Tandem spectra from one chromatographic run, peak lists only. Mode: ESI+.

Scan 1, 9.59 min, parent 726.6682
INTENSE [>25%]:
726.668
MODERATE [5-25%]:
509.454 / 453.389 / 88.113 / 537.479 / 481.421 / 467.414 / 327.313
FAINT [<5%]:
685.441 / 667.484 / 467.398 / 495.436 / 551.500 / 441.405

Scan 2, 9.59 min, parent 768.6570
INTENSE [>25%]:
768.654
MODERATE [5-25%]:
627.534 / 579.514 / 184.071 / 751.624 / 151.073
FAINT [<5%]:
191.107 / 205.122 / 533.413 / 469.414 / 191.180 / 233.226 / 494.434 / 468.427

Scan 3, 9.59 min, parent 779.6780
INTENSE [>25%]:
744.618 / 492.340
MODERATE [5-25%]:
762.634 / 237.042 / 474.325 / 732.569 / 762.608 / 761.651 / 221.043 / 491.339 / 762.658 / 577.494 / 578.512 / 222.046

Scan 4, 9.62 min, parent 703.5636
INTENSE [>25%]:
703.571
MODERATE [5-25%]:
184.071 / 355.066 / 429.080
FAINT [<5%]:
430.085 / 578.021 / 224.061 / 643.337 / 445.111 / 371.091

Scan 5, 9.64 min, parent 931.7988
INTENSE [>25%]:
931.796
MODERATE [5-25%]:
871.629 / 896.720 / 59.063
FAINT [<5%]:
486.364 / 578.517 / 577.511 / 88.113 / 928.851 / 873.667 / 872.641 / 757.629 / 184.070 / 632.473

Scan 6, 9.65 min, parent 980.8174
INTENSE [>25%]:
963.718
MODERATE [5-25%]:
655.487 / 291.230

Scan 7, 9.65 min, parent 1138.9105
INTENSE [>25%]:
1138.902 / 705.521
MODERATE [5-25%]:
557.381
FAINT [<5%]:
722.562 / 417.360 / 425.292 / 423.262 / 405.263 / 821.633 / 387.252 / 1121.893 / 265.244 / 482.382 / 703.239

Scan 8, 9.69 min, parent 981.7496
INTENSE [>25%]:
964.719 / 981.743
MODERATE [5-25%]:
656.488 / 291.230 / 655.483
FAINT [<5%]:
292.232

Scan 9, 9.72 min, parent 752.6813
INTENSE [>25%]:
752.671
MODERATE [5-25%]:
479.405 / 577.512 / 453.388 / 88.113 / 481.421 / 563.494 / 493.421 / 507.433 / 467.404
FAINT [<5%]:
549.479 / 535.472 / 465.390 / 551.503

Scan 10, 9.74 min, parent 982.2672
INTENSE [>25%]:
982.264 / 964.726
MODERATE [5-25%]:
621.482 / 291.233 / 431.083 / 357.068 / 656.495 / 505.106 / 355.064
FAINT [<5%]:
503.104 / 343.005 / 430.077 / 655.473 / 292.236

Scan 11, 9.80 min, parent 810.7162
INTENSE [>25%]:
551.503 / 184.072 / 523.469 / 88.113
MODERATE [5-25%]:
579.527 / 537.447 / 587.493
FAINT [<5%]:
793.695 / 568.446 / 627.521 / 627.561 / 509.413

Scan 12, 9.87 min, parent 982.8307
INTENSE [>25%]:
982.830
MODERATE [5-25%]:
965.726 / 88.114 / 900.707 / 897.691
FAINT [<5%]:
924.714 / 657.490 / 656.495 / 429.372 / 291.229 / 950.781 / 923.665 / 292.232 / 938.628

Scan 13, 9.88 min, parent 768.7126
INTENSE [>25%]:
495.429 / 494.424 / 579.521 / 468.409 / 523.459 / 551.491 / 469.412 / 522.457 / 493.423 / 550.484 / 497.442
MODERATE [5-25%]:
578.516 / 496.445 / 467.409

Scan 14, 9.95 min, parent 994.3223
INTENSE [>25%]:
994.323
MODERATE [5-25%]:
221.084 / 295.102 / 369.124 / 977.292
FAINT [<5%]:
977.765 / 281.049 / 649.509 / 299.063 / 147.070 / 239.095 / 443.131 / 369.108 / 341.008

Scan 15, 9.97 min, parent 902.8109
INTENSE [>25%]:
902.803 / 102.129
MODERATE [5-25%]:
577.513 / 885.687
FAINT [<5%]:
456.381 / 575.495 / 885.763 / 815.685 / 884.835 / 591.512 / 885.722 / 456.408 / 899.900 / 474.383

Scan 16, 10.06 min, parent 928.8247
INTENSE [>25%]:
928.819 / 102.129
MODERATE [5-25%]:
911.718 / 603.529
FAINT [<5%]:
88.114 / 835.523 / 601.520 / 817.496 / 577.510 / 291.236 / 910.844 / 863.585 / 831.506 / 849.528

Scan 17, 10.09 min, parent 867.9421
INTENSE [>25%]:
579.520 / 88.113 / 578.516 / 580.514 / 573.493 / 608.563 / 580.532 / 780.539
MODERATE [5-25%]:
561.482 / 867.934 / 577.493 / 89.115 / 553.500 / 535.476

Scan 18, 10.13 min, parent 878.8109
INTENSE [>25%]:
878.804 / 102.128
FAINT [<5%]:
549.491 / 577.523 / 605.540 / 577.503 / 861.685 / 184.073 / 567.523 / 861.728 / 843.722 / 649.507 / 597.471 / 575.505

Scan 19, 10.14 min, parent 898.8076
INTENSE [>25%]:
881.743 / 601.507 / 600.502 / 599.494 / 603.521 / 602.517 / 598.486
MODERATE [5-25%]:
597.484 / 576.502 / 625.507 / 577.506 / 863.731 / 624.504 / 575.493

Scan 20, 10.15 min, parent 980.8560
INTENSE [>25%]:
980.852 / 102.129 / 963.717
FAINT [<5%]:
655.487 / 291.230 / 347.259

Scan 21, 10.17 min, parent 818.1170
INTENSE [>25%]:
518.525 / 800.769 / 520.544 / 184.074
MODERATE [5-25%]:
800.824 / 252.263 / 185.075
FAINT [<5%]:
536.538

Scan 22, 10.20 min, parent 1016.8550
INTENSE [>25%]:
1016.856
MODERATE [5-25%]:
88.114
FAINT [<5%]:
625.508 / 999.690 / 956.695 / 999.795 / 999.663 / 999.731 / 999.769 / 956.731 / 627.536 / 623.489 / 602.510 / 852.699

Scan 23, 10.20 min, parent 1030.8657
INTENSE [>25%]:
1030.867 / 102.129 / 935.542 / 953.565
MODERATE [5-25%]:
995.650 / 1013.666 / 851.497 / 863.545 / 935.587 / 965.600 / 965.568 / 683.280 / 953.606
FAINT [<5%]:
881.549

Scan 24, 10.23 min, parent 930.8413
INTENSE [>25%]:
930.834 / 102.129
FAINT [<5%]:
601.503

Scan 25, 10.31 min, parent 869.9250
INTENSE [>25%]:
782.572 / 572.595 / 851.741 / 601.510 / 88.112
MODERATE [5-25%]:
572.568 / 782.539 / 599.504 / 89.113 / 327.284 / 184.074

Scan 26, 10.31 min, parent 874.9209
INTENSE [>25%]:
577.506 / 601.505 / 576.502 / 600.501 / 857.742 / 575.494 / 579.521 / 578.517 / 574.487
MODERATE [5-25%]:
599.499 / 603.519 / 602.516 / 573.482 / 839.728

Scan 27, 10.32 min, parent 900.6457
INTENSE [>25%]:
601.508 / 602.516 / 603.521 / 600.500 / 883.754 / 599.494 / 604.533
MODERATE [5-25%]:
882.751 / 605.535 / 626.516 / 627.519 / 576.501 / 577.505 / 865.750

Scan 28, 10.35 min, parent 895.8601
INTENSE [>25%]:
88.114 / 808.584 / 89.115 / 578.519
MODERATE [5-25%]:
865.720 / 580.525 / 577.518 / 860.696 / 878.721 / 549.489 / 576.502 / 794.605 / 640.946 / 579.525

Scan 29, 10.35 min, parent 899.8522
INTENSE [>25%]:
602.517 / 600.502 / 882.753 / 578.517 / 604.532 / 626.517 / 599.498 / 601.514 / 577.513 / 576.502 / 603.529
MODERATE [5-25%]:
625.513 / 598.485 / 575.498

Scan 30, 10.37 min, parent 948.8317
INTENSE [>25%]:
603.528 / 649.512
MODERATE [5-25%]:
931.763 / 647.497 / 651.526 / 601.511 / 311.235
FAINT [<5%]:
627.527 / 339.287 / 293.224

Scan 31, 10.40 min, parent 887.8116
INTENSE [>25%]:
590.517 / 600.500 / 589.510 / 870.752 / 588.501 / 602.515 / 599.497
MODERATE [5-25%]:
587.494 / 592.533 / 869.845 / 601.514 / 591.530 / 614.513 / 852.742

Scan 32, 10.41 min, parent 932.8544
INTENSE [>25%]:
932.853 / 102.129
FAINT [<5%]:
930.744

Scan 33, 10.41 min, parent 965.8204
INTENSE [>25%]:
965.816 / 880.722
MODERATE [5-25%]:
880.753 / 921.668 / 59.064 / 905.680
FAINT [<5%]:
601.503 / 948.768 / 879.710 / 326.210 / 905.729 / 883.697 / 879.754 / 577.507

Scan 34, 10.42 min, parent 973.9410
INTENSE [>25%]:
116.144 / 973.947
MODERATE [5-25%]:
117.147 / 88.114 / 577.504 / 913.716
FAINT [<5%]:
601.513 / 868.832 / 575.507 / 931.731 / 576.500

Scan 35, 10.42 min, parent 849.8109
INTENSE [>25%]:
576.501 / 575.498 / 552.502 / 550.486 / 551.499 / 578.516
MODERATE [5-25%]:
549.483 / 604.531 / 577.514 / 603.529
FAINT [<5%]:
832.738

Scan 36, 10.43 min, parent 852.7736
INTENSE [>25%]:
852.773 / 578.512 / 576.502 / 552.500 / 577.506
MODERATE [5-25%]:
579.513 / 551.497 / 553.501 / 575.501 / 554.510 / 550.489 / 549.480 / 604.543
FAINT [<5%]:
555.525

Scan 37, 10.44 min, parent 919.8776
INTENSE [>25%]:
88.114
MODERATE [5-25%]:
89.117 / 663.424 / 604.536
FAINT [<5%]:
606.548 / 637.431 / 639.439

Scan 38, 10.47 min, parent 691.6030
INTENSE [>25%]:
371.355 / 370.355 / 372.359 / 691.602 / 369.351
MODERATE [5-25%]:
147.118
FAINT [<5%]:
161.131 / 234.229 / 287.263 / 191.179 / 217.189

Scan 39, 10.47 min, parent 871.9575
INTENSE [>25%]:
784.584 / 572.573 / 574.586 / 854.827 / 784.566
MODERATE [5-25%]:
572.456 / 854.747 / 184.072 / 589.511 / 250.250 / 574.488 / 573.483 / 573.507 / 571.467

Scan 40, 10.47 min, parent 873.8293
INTENSE [>25%]:
575.493 / 601.517 / 577.513 / 576.502 / 786.583 / 856.752 / 600.501
MODERATE [5-25%]:
599.498 / 575.511 / 574.479 / 857.750 / 578.497 / 758.553 / 786.612

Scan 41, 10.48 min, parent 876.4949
INTENSE [>25%]:
602.518 / 576.503 / 578.518 / 577.512 / 575.499 / 601.514 / 603.523
MODERATE [5-25%]:
579.521 / 858.754 / 604.532 / 859.761
FAINT [<5%]:
263.237

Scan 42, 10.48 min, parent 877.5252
INTENSE [>25%]:
577.506 / 603.523 / 578.516 / 579.520 / 576.501 / 602.518 / 575.500
MODERATE [5-25%]:
604.526 / 601.513 / 859.757 / 580.528 / 605.538 / 860.757
FAINT [<5%]:
606.540

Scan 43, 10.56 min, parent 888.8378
INTENSE [>25%]:
589.513 / 601.513 / 591.529 / 603.528
MODERATE [5-25%]:
615.528 / 871.764 / 575.498 / 587.500
FAINT [<5%]:
577.514 / 263.235

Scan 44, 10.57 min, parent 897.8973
INTENSE [>25%]:
589.515 / 591.531 / 601.515 / 603.522
MODERATE [5-25%]:
600.592 / 810.579 / 615.523 / 897.904 / 575.507 / 88.113 / 810.609
FAINT [<5%]:
624.498 / 602.522 / 597.499

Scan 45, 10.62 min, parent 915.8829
INTENSE [>25%]:
616.534 / 618.547 / 897.871 / 898.783 / 602.520 / 615.532 / 617.544 / 628.532 / 601.510 / 592.530
MODERATE [5-25%]:
627.531 / 604.529 / 599.501 / 590.521

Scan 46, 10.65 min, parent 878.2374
INTENSE [>25%]:
578.517 / 604.533 / 577.514 / 603.530
MODERATE [5-25%]:
576.503 / 580.534 / 860.770
FAINT [<5%]:
579.530 / 575.500

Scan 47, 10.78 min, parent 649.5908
INTENSE [>25%]:
649.582 / 369.351
MODERATE [5-25%]:
361.305 / 373.304
FAINT [<5%]:
347.291 / 319.262 / 355.338 / 387.318 / 287.264 / 81.071 / 313.286 / 257.221 / 259.240 / 165.161

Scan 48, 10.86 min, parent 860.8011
INTENSE [>25%]:
860.792 / 587.531 / 563.535 / 561.519 / 759.562
MODERATE [5-25%]:
579.541 / 843.771 / 601.520 / 575.508 / 573.478 / 601.489 / 603.527 / 565.559 / 551.495

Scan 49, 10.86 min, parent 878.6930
INTENSE [>25%]:
605.545 / 577.514 / 579.529

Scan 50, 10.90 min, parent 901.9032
INTENSE [>25%]:
602.510 / 602.613 / 604.528 / 601.510 / 603.530
MODERATE [5-25%]:
628.536 / 884.852 / 604.551 / 599.497 / 884.748 / 252.268 / 866.758 / 604.601 / 814.604

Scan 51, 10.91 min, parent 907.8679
INTENSE [>25%]:
607.552 / 608.560 / 606.545 / 605.540 / 578.516 / 634.581 / 577.516 / 633.574
MODERATE [5-25%]:
604.535 / 603.530 / 59.063 / 631.569 / 609.573 / 610.576

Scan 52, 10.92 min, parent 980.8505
INTENSE [>25%]:
980.852 / 963.714
MODERATE [5-25%]:
659.594 / 963.851
FAINT [<5%]:
679.551 / 681.579 / 633.583 / 707.603 / 655.484 / 683.607 / 651.526 / 962.812 / 661.602 / 285.223

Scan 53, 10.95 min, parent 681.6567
INTENSE [>25%]:
384.369 / 383.366 / 608.379 / 664.452 / 369.354
MODERATE [5-25%]:
496.271 / 664.479 / 552.322 / 664.423 / 370.347 / 584.455 / 233.222 / 496.246
FAINT [<5%]:
288.279

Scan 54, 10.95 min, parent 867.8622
INTENSE [>25%]:
580.532 / 579.529

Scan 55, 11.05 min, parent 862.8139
INTENSE [>25%]:
589.548 / 862.808 / 563.534 / 565.547
MODERATE [5-25%]:
845.790 / 577.516 / 575.496 / 603.532 / 591.558 / 617.576 / 561.522

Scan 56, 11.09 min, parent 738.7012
INTENSE [>25%]:
88.114 / 721.575 / 580.522
MODERATE [5-25%]:
439.379 / 348.314 / 369.352 / 370.367 / 703.560 / 685.456 / 623.505 / 721.462 / 703.592 / 451.285 / 382.355

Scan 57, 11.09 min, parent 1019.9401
INTENSE [>25%]:
1019.942 / 369.349
FAINT [<5%]:
937.812 / 737.699 / 731.663 / 102.129 / 737.676 / 937.779 / 161.131

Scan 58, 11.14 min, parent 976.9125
INTENSE [>25%]:
976.913
MODERATE [5-25%]:
88.113 / 937.839
FAINT [<5%]:
937.821 / 753.439 / 171.125 / 59.066 / 655.547 / 603.529

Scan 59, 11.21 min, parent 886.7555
INTENSE [>25%]:
886.756
MODERATE [5-25%]:
165.091 / 429.371
FAINT [<5%]:
458.400 / 205.119

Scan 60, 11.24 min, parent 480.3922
INTENSE [>25%]:
88.113 / 480.396
MODERATE [5-25%]:
89.117 / 297.082 / 281.051 / 463.135 / 462.191 / 149.048 / 223.071 / 372.979 / 371.089 / 147.032
FAINT [<5%]:
89.103

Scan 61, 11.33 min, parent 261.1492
INTENSE [>25%]:
98.976 / 160.003
MODERATE [5-25%]:
140.006 / 99.978 / 164.945 / 160.040 / 71.955 / 158.993
FAINT [<5%]:
220.014 / 159.001

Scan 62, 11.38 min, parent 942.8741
INTENSE [>25%]:
942.865 / 645.612
MODERATE [5-25%]:
925.845 / 643.595 / 647.627 / 599.498 / 669.613 / 671.621
FAINT [<5%]:
601.508 / 575.495 / 369.349 / 603.525 / 619.596 / 573.473

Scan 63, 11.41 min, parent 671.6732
INTENSE [>25%]:
370.353 / 369.349
FAINT [<5%]:
147.118 / 161.131 / 288.275

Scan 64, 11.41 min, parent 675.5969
INTENSE [>25%]:
675.592 / 675.492 / 675.619 / 675.562
MODERATE [5-25%]:
675.164 / 675.366 / 675.453
FAINT [<5%]:
675.405

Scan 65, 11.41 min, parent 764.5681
INTENSE [>25%]:
764.566 / 579.530
MODERATE [5-25%]:
102.128 / 623.485
FAINT [<5%]:
184.072 / 465.391 / 253.255 / 88.113

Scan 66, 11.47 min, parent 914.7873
INTENSE [>25%]:
914.787 / 486.427
MODERATE [5-25%]:
165.091 / 429.370
FAINT [<5%]:
911.859

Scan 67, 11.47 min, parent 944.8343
INTENSE [>25%]:
944.836 / 647.574 / 645.614 / 623.576
MODERATE [5-25%]:
369.349 / 671.622 / 603.529 / 365.317 / 671.648
FAINT [<5%]:
645.546 / 927.824 / 577.500 / 647.619 / 927.864

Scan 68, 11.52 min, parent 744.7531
INTENSE [>25%]:
744.753 / 727.724 / 603.530 / 184.072 / 447.490
MODERATE [5-25%]:
727.511 / 298.278 / 464.520
FAINT [<5%]:
111.118 / 684.407 / 629.538 / 615.613 / 703.629 / 369.348

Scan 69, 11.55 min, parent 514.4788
INTENSE [>25%]:
514.476 / 88.113
MODERATE [5-25%]:
102.129 / 479.490 / 214.970
FAINT [<5%]:
289.966 / 271.956

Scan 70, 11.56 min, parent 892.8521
INTENSE [>25%]:
892.849 / 619.593 / 593.582 / 857.701
MODERATE [5-25%]:
647.631 / 845.659 / 827.650 / 875.706 / 621.610 / 591.561 / 875.843 / 875.817 / 575.371 / 549.489

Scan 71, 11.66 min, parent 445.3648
INTENSE [>25%]:
445.370 / 137.056 / 359.025 / 428.364
MODERATE [5-25%]:
102.124 / 220.969 / 139.077 / 296.987 / 289.289 / 428.374 / 417.370 / 185.122 / 173.131 / 324.988

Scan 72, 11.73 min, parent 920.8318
INTENSE [>25%]:
623.569 / 920.831
MODERATE [5-25%]:
647.569 / 369.349 / 647.639 / 621.620
FAINT [<5%]:
367.333 / 903.813 / 619.603

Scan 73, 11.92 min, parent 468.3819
INTENSE [>25%]:
468.387 / 451.348
MODERATE [5-25%]:
88.113 / 389.899 / 325.128 / 451.236 / 286.901 / 283.175 / 451.148 / 451.371 / 407.938 / 177.111 / 263.009 / 220.973

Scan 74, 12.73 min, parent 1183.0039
INTENSE [>25%]:
1183.005 / 1165.979 / 431.349
MODERATE [5-25%]:
899.686
FAINT [<5%]:
605.453 / 749.617 / 565.419 / 415.353 / 947.783 / 301.143

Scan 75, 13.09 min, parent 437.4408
INTENSE [>25%]:
256.963 / 274.976
MODERATE [5-25%]:
88.113 / 377.242 / 377.187 / 149.022 / 392.285 / 316.979 / 420.317 / 323.121 / 102.131 / 377.147
FAINT [<5%]:
59.064 / 357.144

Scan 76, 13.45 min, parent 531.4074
INTENSE [>25%]:
531.407
MODERATE [5-25%]:
345.207 / 105.001
FAINT [<5%]:
413.258 / 471.176 / 471.222 / 449.349 / 291.199 / 429.162 / 339.076 / 73.034 / 149.020 / 57.071 / 351.124

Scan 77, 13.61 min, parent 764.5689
INTENSE [>25%]:
764.565 / 579.532
MODERATE [5-25%]:
102.128
FAINT [<5%]:
184.070

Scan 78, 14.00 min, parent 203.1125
INTENSE [>25%]:
101.009 / 82.999 / 161.064 / 143.055 / 203.110
MODERATE [5-25%]:
119.019 / 101.950 / 143.018 / 161.966 / 143.037 / 161.029 / 161.096
FAINT [<5%]:
98.978 / 173.109

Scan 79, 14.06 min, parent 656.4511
INTENSE [>25%]:
591.369 / 656.454 / 309.045 / 327.050 / 639.419
MODERATE [5-25%]:
621.417 / 549.289 / 439.374 / 281.013 / 579.331 / 325.037 / 609.384 / 297.008 / 621.437

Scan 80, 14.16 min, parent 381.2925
INTENSE [>25%]:
381.295
MODERATE [5-25%]:
260.957 / 102.129 / 320.950 / 280.093 / 88.114
FAINT [<5%]:
172.941 / 103.129 / 278.971 / 218.978 / 323.124 / 321.025 / 261.043 / 249.038

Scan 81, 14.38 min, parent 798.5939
INTENSE [>25%]:
391.282
MODERATE [5-25%]:
149.023 / 279.158 / 167.033
FAINT [<5%]:
261.146 / 113.132

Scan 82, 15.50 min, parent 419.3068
INTENSE [>25%]:
149.023 / 419.310
MODERATE [5-25%]:
275.164 / 358.949 / 298.956 / 358.965 / 71.088 / 127.146 / 402.348 / 57.073
FAINT [<5%]:
314.979 / 85.105 / 257.002 / 198.960

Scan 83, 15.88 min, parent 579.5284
INTENSE [>25%]:
579.530
FAINT [<5%]:
519.281 / 415.265 / 415.278 / 413.267 / 519.252 / 88.113

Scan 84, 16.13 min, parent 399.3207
INTENSE [>25%]:
399.322 / 338.965
MODERATE [5-25%]:
381.313 / 256.963 / 339.152 / 173.096 / 299.164
FAINT [<5%]:
279.049 / 234.900 / 274.979 / 199.075 / 356.981 / 353.314 / 180.978

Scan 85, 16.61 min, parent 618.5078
INTENSE [>25%]:
618.514 / 88.113 / 413.265
MODERATE [5-25%]:
228.269

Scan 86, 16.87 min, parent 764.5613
INTENSE [>25%]:
764.566
MODERATE [5-25%]:
579.532 / 102.128
FAINT [<5%]:
413.265

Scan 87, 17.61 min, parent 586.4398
INTENSE [>25%]:
413.264 / 569.419 / 195.034
MODERATE [5-25%]:
196.039 / 116.967 / 89.062

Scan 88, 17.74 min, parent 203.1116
INTENSE [>25%]:
101.009 / 82.999 / 143.055 / 161.065 / 119.019
MODERATE [5-25%]:
143.019 / 203.114 / 101.951 / 161.028 / 161.967 / 111.004
FAINT [<5%]:
161.093 / 102.958

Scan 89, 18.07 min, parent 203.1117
INTENSE [>25%]:
101.008 / 83.000 / 143.056 / 143.017 / 119.021
MODERATE [5-25%]:
161.027 / 203.113 / 143.040 / 161.062 / 185.042 / 142.982 / 111.002 / 161.965 / 133.101

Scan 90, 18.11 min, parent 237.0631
INTENSE [>25%]:
98.976 / 158.995 / 159.033
MODERATE [5-25%]:
177.005 / 116.967 / 177.042 / 195.035 / 219.055 / 116.987 / 219.017
FAINT [<5%]:
177.021 / 219.090

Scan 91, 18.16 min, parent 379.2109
INTENSE [>25%]:
214.953 / 232.963
MODERATE [5-25%]:
258.955 / 256.962 / 172.942 / 275.009 / 274.973 / 319.003 / 276.969 / 256.997 / 154.931 / 196.942 / 149.023 / 336.997

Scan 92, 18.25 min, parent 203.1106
INTENSE [>25%]:
101.009 / 82.999 / 143.055 / 161.065 / 143.020
MODERATE [5-25%]:
119.019 / 161.028 / 203.112 / 102.008
FAINT [<5%]:
101.973 / 161.087 / 111.004 / 84.003

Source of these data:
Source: Homo sapiens
Study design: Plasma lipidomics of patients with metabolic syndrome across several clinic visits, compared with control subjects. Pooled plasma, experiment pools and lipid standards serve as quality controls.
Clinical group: control
Material: plasma
Title: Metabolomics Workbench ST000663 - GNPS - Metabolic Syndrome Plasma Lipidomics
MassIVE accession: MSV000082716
